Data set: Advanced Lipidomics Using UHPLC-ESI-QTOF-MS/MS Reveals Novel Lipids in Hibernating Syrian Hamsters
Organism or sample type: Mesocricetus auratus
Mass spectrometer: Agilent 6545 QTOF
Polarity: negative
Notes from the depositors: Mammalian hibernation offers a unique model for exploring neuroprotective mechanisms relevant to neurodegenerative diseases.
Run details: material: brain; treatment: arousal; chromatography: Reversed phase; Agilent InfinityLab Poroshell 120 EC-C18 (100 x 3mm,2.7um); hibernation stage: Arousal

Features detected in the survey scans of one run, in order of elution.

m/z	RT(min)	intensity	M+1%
188.959	0.20	1.0e3	-
281.248	0.62	2.2e3	-
347.047	0.67	4.6e3	-
629.156	0.68	5.9e3	-
226.035	0.68	4.6e3	-
403.008	0.68	4.1e3	-
581.274	0.68	1.9e3	-
629.274	0.68	1.6e3	-
371.091	0.68	1.4e3	-
595.290	0.68	1.4e3	-
615.259	0.68	1.3e3	-
500.083	0.69	6.5e3	-
613.140	0.69	4.9e3	28
109.065	0.69	2.8e3	-
606.074	0.69	2.4e3	-
211.060	0.69	2.4e3	-
391.032	0.69	2.3e3	-
284.088	0.69	2.2e3	-
222.007	0.69	1.9e3	-
528.113	0.69	1.6e3	-
329.087	0.69	1.5e3	-
282.029	0.69	1.3e3	-
370.090	0.69	1.3e3	-
305.215	0.69	1.3e3	-
439.049	0.69	1.3e3	-
244.046	0.69	1.3e3	-
317.090	0.69	1.3e3	-
297.152	0.69	1.2e3	-
411.054	0.69	1.1e3	-
331.102	0.69	1.0e3	-
261.068	0.69	1.0e3	-
415.123	0.69	1.0e3	-
313.066	0.69	9.4e2	-
455.085	0.69	9.4e2	-
290.978	0.70	7.0e3	-
158.973	0.70	6.3e3	-
218.067	0.70	5.4e3	-
112.040	0.70	4.3e3	-
186.041	0.70	4.3e3	-
205.071	0.70	4.3e3	-
200.056	0.70	4.3e3	-
188.983	0.70	3.9e3	-
238.038	0.70	3.8e3	-
167.071	0.70	3.3e3	-
185.045	0.70	2.8e3	-
247.082	0.70	2.7e3	-
156.030	0.70	2.5e3	-
127.039	0.70	2.1e3	-
382.099	0.70	2.1e3	-
216.052	0.70	2.0e3	-
301.093	0.70	1.9e3	-
230.067	0.70	1.8e3	-
216.088	0.70	1.8e3	-
112.076	0.70	1.7e3	-
233.066	0.70	1.5e3	-
275.083	0.70	1.3e3	-
341.122	0.70	1.3e3	-
202.034	0.70	1.3e3	-
399.127	0.70	1.2e3	-
485.166	0.70	1.1e3	-
467.155	0.70	1.1e3	-
359.097	0.70	1.1e3	-
355.102	0.70	9.5e2	-
131.035	0.71	6.6e3	-
401.051	0.71	6.2e3	-
224.023	0.71	5.0e3	-
238.002	0.71	4.2e3	-
159.066	0.71	3.8e3	-
445.053	0.71	3.3e3	-
268.012	0.71	3.2e3	-
202.072	0.71	3.1e3	-
233.103	0.71	2.4e3	-
227.092	0.71	2.4e3	-
328.079	0.71	2.1e3	-
315.108	0.71	2.0e3	-
191.056	0.71	2.0e3	-
471.186	0.71	2.0e3	-
183.066	0.71	1.8e3	-
229.108	0.71	1.6e3	-
226.002	0.71	1.5e3	-
111.081	0.71	1.3e3	-
247.118	0.71	1.1e3	-
126.057	0.71	1.0e3	-
314.018	0.72	8.2e3	-
167.997	0.72	7.4e3	-
241.011	0.72	7.3e3	-
117.019	0.72	6.1e3	-
240.018	0.72	5.4e3	-
333.059	0.72	4.6e3	-
173.082	0.72	3.1e3	-
142.051	0.72	2.9e3	-
182.012	0.72	2.7e3	-
161.006	0.72	2.5e3	-
254.034	0.72	2.3e3	-
207.014	0.72	2.2e3	-
210.007	0.72	2.0e3	-
270.028	0.72	2.0e3	-
560.141	0.72	1.7e3	-
357.118	0.72	1.6e3	-
100.076	0.72	1.6e3	-
252.055	0.72	1.6e3	-
496.113	0.72	1.1e3	-
431.190	0.72	1.1e3	-
143.082	0.72	8.2e3	-
194.012	0.72	8.1e3	-
111.045	0.72	7.7e3	-
191.019	0.72	6.8e3	-
195.050	0.72	6.4e3	-
126.019	0.72	6.3e3	-
129.019	0.72	5.9e3	-
163.024	0.72	5.5e3	-
115.039	0.72	5.5e3	-
144.066	0.72	5.2e3	-
106.981	0.72	5.2e3	-
246.989	0.72	5.2e3	-
114.019	0.72	5.0e3	-
155.043	0.72	4.8e3	-
144.030	0.72	4.6e3	-
129.055	0.72	4.5e3	-
101.967	0.72	4.2e3	-
140.035	0.72	4.1e3	-
147.029	0.72	3.9e3	-
437.181	0.72	3.8e3	-
156.066	0.72	3.6e3	-
199.070	0.72	3.6e3	-
289.033	0.72	3.5e3	-
229.072	0.72	3.5e3	-
290.088	0.72	3.5e3	-
455.191	0.72	3.5e3	-
243.087	0.72	3.3e3	-
294.079	0.72	3.3e3	-
100.040	0.72	3.1e3	-
103.003	0.72	3.1e3	-
453.176	0.72	3.1e3	-
287.113	0.72	2.9e3	-
196.028	0.72	2.9e3	-
203.056	0.72	2.8e3	-
230.103	0.72	2.7e3	-
175.024	0.72	2.7e3	-
329.123	0.72	2.6e3	-
260.078	0.72	2.6e3	-
171.005	0.72	2.6e3	-
283.071	0.72	2.6e3	-
245.102	0.72	2.5e3	-
261.098	0.72	2.5e3	-
215.057	0.72	2.5e3	-
289.092	0.72	2.4e3	-
116.035	0.72	2.3e3	-
141.055	0.72	2.3e3	-
301.063	0.72	2.3e3	-
213.076	0.72	2.2e3	-
171.066	0.72	2.2e3	-
413.181	0.72	2.2e3	-
160.062	0.72	2.1e3	-
159.029	0.72	2.1e3	-
157.051	0.72	2.1e3	-
189.040	0.72	2.1e3	-
469.170	0.72	1.9e3	-
299.112	0.72	1.9e3	-
415.196	0.72	1.8e3	-
311.113	0.72	1.8e3	-
213.040	0.72	1.8e3	-
297.098	0.72	1.7e3	-
345.118	0.72	1.7e3	-
327.108	0.72	1.6e3	-
441.212	0.72	1.6e3	-
435.165	0.72	1.6e3	-
383.134	0.72	1.6e3	-
141.092	0.72	1.6e3	-
272.115	0.72	1.6e3	-
487.181	0.72	1.5e3	-
220.028	0.72	1.5e3	-
231.051	0.72	1.5e3	-
313.092	0.72	1.5e3	-
183.029	0.72	1.5e3	-
257.068	0.72	1.5e3	-
240.050	0.72	1.5e3	-
127.076	0.72	1.4e3	-
244.120	0.72	1.4e3	-
175.097	0.72	1.4e3	-
192.032	0.72	1.3e3	-
197.044	0.72	1.3e3	-
343.101	0.72	1.3e3	-
301.128	0.72	1.3e3	-
157.013	0.72	1.3e3	-
339.107	0.72	1.3e3	-
158.046	0.72	1.2e3	-
317.123	0.72	1.2e3	-
401.147	0.72	1.2e3	-
253.074	0.72	1.2e3	-
262.093	0.72	1.2e3	-
451.159	0.72	1.1e3	-
343.139	0.72	1.1e3	-
374.221	0.72	1.1e3	-
417.141	0.72	1.1e3	-
182.045	0.73	7.8e3	-
138.056	0.73	7.7e3	-
110.984	0.73	7.4e3	-
113.024	0.73	6.7e3	-
147.066	0.73	6.2e3	-
